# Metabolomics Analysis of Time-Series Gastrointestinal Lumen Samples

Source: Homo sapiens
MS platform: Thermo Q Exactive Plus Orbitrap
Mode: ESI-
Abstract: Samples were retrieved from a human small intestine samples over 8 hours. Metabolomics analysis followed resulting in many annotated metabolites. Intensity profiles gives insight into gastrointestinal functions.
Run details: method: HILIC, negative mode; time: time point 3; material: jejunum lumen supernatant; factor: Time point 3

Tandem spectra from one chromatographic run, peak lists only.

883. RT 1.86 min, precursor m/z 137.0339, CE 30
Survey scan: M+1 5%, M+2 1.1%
93.044   100, 118.929   7, 137.034   14

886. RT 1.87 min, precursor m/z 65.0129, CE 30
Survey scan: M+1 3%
64.005   2, 64.944   1, 65.013   100

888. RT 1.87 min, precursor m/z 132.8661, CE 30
102.625   2, 119.934   2, 132.866   100

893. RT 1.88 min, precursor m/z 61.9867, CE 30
61.987   100

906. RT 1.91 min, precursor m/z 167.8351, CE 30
132.866   100, 167.835   21

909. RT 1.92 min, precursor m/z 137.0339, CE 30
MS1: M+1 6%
62.094   7, 93.044   100, 111.083   7, 137.034   11

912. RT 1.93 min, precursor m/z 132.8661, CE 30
59.701   2, 92.693   2, 103.245   2, 111.421   2, 132.866   100

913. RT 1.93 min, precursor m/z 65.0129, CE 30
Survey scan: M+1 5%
50.794   1, 65.013   100

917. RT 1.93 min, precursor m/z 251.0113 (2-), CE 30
59.429   7, 79.956   100, 91.260   7, 104.703   7, 115.559   7, 124.003   6
136.699   7, 163.542   11, 203.521   25, 211.033   43, 217.425   7, 251.012   38
342.105   12, 378.756   6, 393.341   7, 421.058   10, 422.065   14, 478.276   7

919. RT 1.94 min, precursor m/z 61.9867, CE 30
61.987   100

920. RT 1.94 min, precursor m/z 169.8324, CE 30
132.866   34, 134.864   100, 169.832   26

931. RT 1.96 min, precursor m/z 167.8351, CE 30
132.866   100, 167.835   23

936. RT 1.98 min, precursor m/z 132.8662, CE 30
86.143   1, 132.866   100

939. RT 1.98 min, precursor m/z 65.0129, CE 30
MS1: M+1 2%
64.005   2, 65.013   100

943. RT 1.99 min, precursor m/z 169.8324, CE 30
132.866   32, 134.864   100, 169.832   32

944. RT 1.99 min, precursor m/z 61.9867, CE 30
61.987   100

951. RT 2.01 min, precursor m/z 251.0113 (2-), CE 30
50.417   5, 52.981   5, 79.956   100, 129.398   6, 166.677   6, 203.521   26
211.032   63, 211.535   11, 251.011   57, 422.063   24, 422.752   6

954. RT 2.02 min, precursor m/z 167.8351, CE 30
132.866   100, 167.835   22

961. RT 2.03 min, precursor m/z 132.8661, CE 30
50.040   2, 51.938   1, 75.921   1, 89.073   2, 125.861   1, 132.866   100

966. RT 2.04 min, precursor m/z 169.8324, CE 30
132.866   32, 134.864   100, 169.832   30

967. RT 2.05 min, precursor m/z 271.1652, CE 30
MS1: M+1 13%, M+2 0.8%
154.126   97, 186.154   94, 236.784   100

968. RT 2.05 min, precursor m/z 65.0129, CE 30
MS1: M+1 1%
64.005   1, 65.013   100

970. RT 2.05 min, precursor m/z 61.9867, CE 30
61.987   100

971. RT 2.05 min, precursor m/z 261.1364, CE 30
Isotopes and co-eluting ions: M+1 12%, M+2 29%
62.457   69, 64.693   80, 67.323   100, 69.276   69, 78.530   74, 89.806   71
115.452   100, 121.844   75, 126.920   75, 136.306   75, 195.465   83, 254.171   88

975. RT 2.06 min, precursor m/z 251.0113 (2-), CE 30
69.927   4, 79.956   100, 80.964   5, 111.776   4, 131.452   4, 148.006   5
176.526   4, 196.617   4, 203.520   29, 211.033   55, 211.534   8, 251.011   77
341.104   4, 342.109   9, 377.304   4, 391.997   5, 415.960   6, 422.065   6

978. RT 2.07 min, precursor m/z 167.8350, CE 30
132.866   100, 167.835   20

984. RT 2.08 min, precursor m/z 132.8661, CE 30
52.447   2, 132.866   100

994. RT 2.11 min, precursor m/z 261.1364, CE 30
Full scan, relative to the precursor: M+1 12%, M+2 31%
54.441   98, 58.415   95, 61.352   100

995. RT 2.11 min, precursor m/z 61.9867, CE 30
61.987   100

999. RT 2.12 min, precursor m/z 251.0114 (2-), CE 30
79.956   100, 203.521   20, 211.033   64, 211.534   6, 251.012   53, 296.228   3
342.110   13, 397.758   3, 422.066   14

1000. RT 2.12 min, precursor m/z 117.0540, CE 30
71.049   34, 83.059   5, 99.924   100, 117.054   13

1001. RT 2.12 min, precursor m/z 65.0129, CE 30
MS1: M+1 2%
56.978   1, 62.928   1, 65.013   100

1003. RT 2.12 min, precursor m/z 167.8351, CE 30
132.866   100, 167.835   21

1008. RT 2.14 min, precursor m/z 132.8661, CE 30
58.103   2, 58.524   2, 58.788   2, 132.866   100

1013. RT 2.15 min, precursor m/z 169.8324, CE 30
132.866   31, 134.864   100, 169.832   29

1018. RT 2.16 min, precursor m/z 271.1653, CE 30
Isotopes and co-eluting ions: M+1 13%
51.641   26, 81.559   27, 199.953   100

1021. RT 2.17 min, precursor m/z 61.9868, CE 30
61.987   100

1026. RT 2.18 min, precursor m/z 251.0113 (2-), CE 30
79.956   100, 80.963   5, 163.038   2, 203.521   22, 211.033   76, 211.534   11
251.011   60, 342.109   14, 421.056   8, 422.065   15

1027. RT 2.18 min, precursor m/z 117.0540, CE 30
69.043   8, 71.049   43, 99.924   100, 117.054   16

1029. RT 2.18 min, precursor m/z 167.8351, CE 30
132.866   100, 167.835   24

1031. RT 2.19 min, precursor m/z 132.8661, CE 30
50.282   2, 50.867   2, 58.095   2, 61.777   2, 65.901   2, 128.360   2
132.866   100

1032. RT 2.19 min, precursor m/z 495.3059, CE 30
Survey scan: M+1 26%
61.987   100

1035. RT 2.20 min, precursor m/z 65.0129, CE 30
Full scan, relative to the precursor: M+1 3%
61.278   1, 65.013   100

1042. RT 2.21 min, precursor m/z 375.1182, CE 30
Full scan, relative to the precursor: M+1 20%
61.070   3, 83.049   16, 85.028   4, 109.028   5, 125.023   3, 127.038   95
153.017   3, 169.012   5, 171.028   100, 191.010   3, 203.082   3, 203.781   3
216.995   3, 375.119   9

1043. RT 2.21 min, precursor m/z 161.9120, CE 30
61.987   32, 115.919   100, 161.912   26

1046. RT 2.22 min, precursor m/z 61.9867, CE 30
61.987   100

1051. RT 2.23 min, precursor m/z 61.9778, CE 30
61.987   100

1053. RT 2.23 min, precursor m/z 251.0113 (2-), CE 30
61.987   29, 79.956   100, 80.963   5, 188.903   5, 200.407   4, 203.521   21
211.033   75, 211.535   10, 251.011   67, 342.109   11, 421.059   6, 422.066   16

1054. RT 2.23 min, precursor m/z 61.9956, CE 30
61.987   100

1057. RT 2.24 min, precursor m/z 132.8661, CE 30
70.947   2, 91.961   2, 132.866   100

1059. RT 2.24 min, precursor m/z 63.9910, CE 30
63.991   100

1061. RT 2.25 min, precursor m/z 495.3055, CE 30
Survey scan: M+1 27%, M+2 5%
61.987   100, 432.309   3

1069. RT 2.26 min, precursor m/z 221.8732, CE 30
61.987   57, 159.885   100, 201.120   2, 221.874   2

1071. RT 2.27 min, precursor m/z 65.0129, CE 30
50.500   1, 57.192   1, 65.013   100

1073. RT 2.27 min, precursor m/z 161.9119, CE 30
61.987   19, 115.919   100, 161.912   24

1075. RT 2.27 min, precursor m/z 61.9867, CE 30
61.987   100

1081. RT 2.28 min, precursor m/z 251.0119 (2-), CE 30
61.987   100, 79.956   90, 128.053   3, 188.903   24, 203.521   18, 211.033   59
224.899   4, 251.012   60, 308.551   3, 342.110   6, 421.056   4, 422.062   9

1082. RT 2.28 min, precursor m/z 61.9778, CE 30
61.987   100

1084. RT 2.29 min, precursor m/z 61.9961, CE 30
61.987   100

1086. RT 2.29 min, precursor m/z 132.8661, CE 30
51.906   2, 52.620   2, 55.718   2, 124.310   2, 132.866   100

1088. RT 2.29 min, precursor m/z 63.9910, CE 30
63.991   100

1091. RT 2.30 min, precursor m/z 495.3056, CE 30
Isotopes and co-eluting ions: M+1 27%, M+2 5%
61.987   100, 432.310   3

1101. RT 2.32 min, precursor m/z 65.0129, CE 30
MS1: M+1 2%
64.005   4, 64.944   1, 65.013   100

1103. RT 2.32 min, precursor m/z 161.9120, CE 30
61.987   30, 115.919   100, 117.927   2, 161.912   27

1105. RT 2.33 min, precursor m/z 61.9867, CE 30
61.987   100

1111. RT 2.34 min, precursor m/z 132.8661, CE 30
51.007   1, 132.866   100

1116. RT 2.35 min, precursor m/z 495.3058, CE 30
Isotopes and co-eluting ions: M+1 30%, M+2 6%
61.987   100, 432.310   3

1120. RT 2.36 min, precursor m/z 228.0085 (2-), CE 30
59.097   4, 61.521   4, 65.066   4, 79.956   72, 85.359   5, 148.039   23
165.056   4, 187.752   4, 188.030   100, 188.532   9, 189.054   4, 228.012   52
252.974   5, 269.012   32, 376.060   4

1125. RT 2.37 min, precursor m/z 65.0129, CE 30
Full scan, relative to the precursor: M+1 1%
64.005   2, 65.013   100

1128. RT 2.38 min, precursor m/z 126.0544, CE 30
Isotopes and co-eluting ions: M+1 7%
64.031   100, 70.214   86

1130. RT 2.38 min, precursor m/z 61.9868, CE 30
61.987   100

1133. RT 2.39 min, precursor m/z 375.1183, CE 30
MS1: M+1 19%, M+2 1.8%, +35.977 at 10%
83.049   13, 109.028   9, 125.023   10, 127.038   100, 153.019   3, 169.013   13
171.028   98, 205.098   4, 232.926   2, 304.194   4, 318.840   2, 375.118   11

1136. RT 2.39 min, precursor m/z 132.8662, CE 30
78.226   2, 81.673   2, 93.192   2, 109.187   2, 118.112   2, 132.866   100

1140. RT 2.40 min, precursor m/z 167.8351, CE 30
132.866   100, 167.835   22
